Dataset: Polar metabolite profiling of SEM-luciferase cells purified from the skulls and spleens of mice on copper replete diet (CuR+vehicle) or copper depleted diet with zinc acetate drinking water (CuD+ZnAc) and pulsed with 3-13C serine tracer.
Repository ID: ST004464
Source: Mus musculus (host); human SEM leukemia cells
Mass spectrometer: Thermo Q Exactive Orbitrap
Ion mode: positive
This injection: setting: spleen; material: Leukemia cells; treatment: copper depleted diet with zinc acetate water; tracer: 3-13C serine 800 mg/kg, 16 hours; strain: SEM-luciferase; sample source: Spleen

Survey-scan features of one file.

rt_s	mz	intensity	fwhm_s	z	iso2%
299	209.011	1.2e5	29	-	-
299	571.993	1.1e5	7	-	-
299	445.152	9.1e4	25	-	-
301	184.072	1.0e5	32	-	-
301	290.231	9.4e4	9	-	-
301	283.029	8.2e4	8	-	-
302	769.561	1.0e5	25	-	-
302	127.072	1.0e5	16	-	-
302	832.430	8.5e4	7	-	-
303	751.378	1.3e5	58	-	-
303	120.069	1.1e5	8	-	-
303	240.191	9.9e4	30	-	-
303	705.552	9.8e4	9	-	-
303	145.133	8.9e4	9	-	-
303	448.207	8.2e4	10	-	-
303	258.162	7.8e4	9	-	-
304	172.066	1.4e5	10	-	-
304	190.107	1.2e5	52	-	-
304	107.065	1.1e5	18	-	-
306	157.169	5.0e5	38	-	-
306	138.054	2.6e5	37	-	-
306	120.069	1.2e5	12	-	-
306	419.090	1.1e5	68	-	-
306	123.080	1.1e5	28	-	-
306	171.185	9.7e4	20	-	-
306	477.920	9.6e4	7	-	-
306	214.088	9.5e4	16	-	-
306	213.096	9.0e4	9	-	-
306	126.054	8.1e4	5	-	-
306	382.323	6.6e4	10	-	-
307	130.061	9.9e4	31	-	-
307	797.593	9.4e4	14	-	-
307	210.183	9.2e4	28	-	-
307	156.149	9.1e4	25	-	-
309	204.131	1.7e5	30	-	-
309	142.122	1.2e5	40	-	-
309	285.196	1.0e5	6	-	-
309	184.096	9.1e4	9	-	-
310	547.975	4.2e5	43	-	-
310	333.286	1.3e5	58	-	-
310	256.148	1.0e5	9	-	-
310	135.080	9.1e4	8	-	-
310	355.323	8.3e4	22	-	-
310	128.106	8.2e4	20	-	-
310	184.132	7.5e4	16	-	-
310	337.315	7.1e4	22	-	-
310	236.145	7.0e4	10	-	-
311	354.211	6.6e4	9	-	-
312	600.433	8.8e4	14	-	-
313	306.087	2.4e5	16	-	-
313	136.111	7.1e4	15	-	-
314	97.076	1.8e5	8	-	-
314	120.069	1.3e5	13	-	-
314	332.317	1.1e5	39	-	-
314	166.097	9.6e4	8	-	-
314	145.133	9.3e4	7	-	-
314	165.113	9.0e4	18	-	-
314	158.080	8.7e4	13	-	-
314	575.970	8.2e4	16	-	-
314	215.064	8.1e4	6	-	-
314	271.067	7.0e4	9	-	-
315	238.085	7.1e4	14	-	-
317	112.050	2.5e5	27	-	-
317	244.087	1.3e5	10	-	-
317	151.096	1.1e5	21	-	-
317	163.075	9.9e4	16	-	-
317	305.091	8.5e4	8	-	-
317	763.568	8.0e4	12	-	-
317	228.155	7.4e4	22	-	-
317	370.148	7.4e4	8	-	-
318	516.004	5.7e5	37	-	-
318	72.044	4.0e5	50	-	-
318	230.170	9.7e4	29	-	-
318	304.288	9.1e4	28	-	-
318	357.198	8.4e4	8	-	-
319	130.154	1.3e5	14	-	-
319	356.263	1.0e5	49	-	-
319	133.079	8.6e4	43	-	-
320	130.163	1.6e5	17	-	-
320	102.058	1.4e5	24	-	-
321	84.044	5.7e5	43	-	-
321	792.572	1.3e5	17	-	-
321	144.101	1.1e5	52	-	-
321	813.587	1.1e5	14	-	-
321	85.028	1.0e5	29	-	-
321	493.283	9.4e4	10	-	-
321	350.141	9.2e4	53	-	-
321	413.371	9.1e4	16	-	-
321	634.418	7.2e4	12	-	-
321	521.163	6.8e4	8	-	-
322	138.076	3.0e5	32	-	-
322	158.117	1.8e5	45	-	-
322	122.069	1.3e5	28	-	-
322	134.081	1.1e5	17	-	-
322	528.369	9.8e4	13	-	-
322	378.150	8.6e4	44	-	-
322	131.155	8.5e4	9	-	-
322	153.065	7.4e4	13	-	-
322	98.096	7.0e4	10	-	-
324	119.081	3.6e5	34	-	-
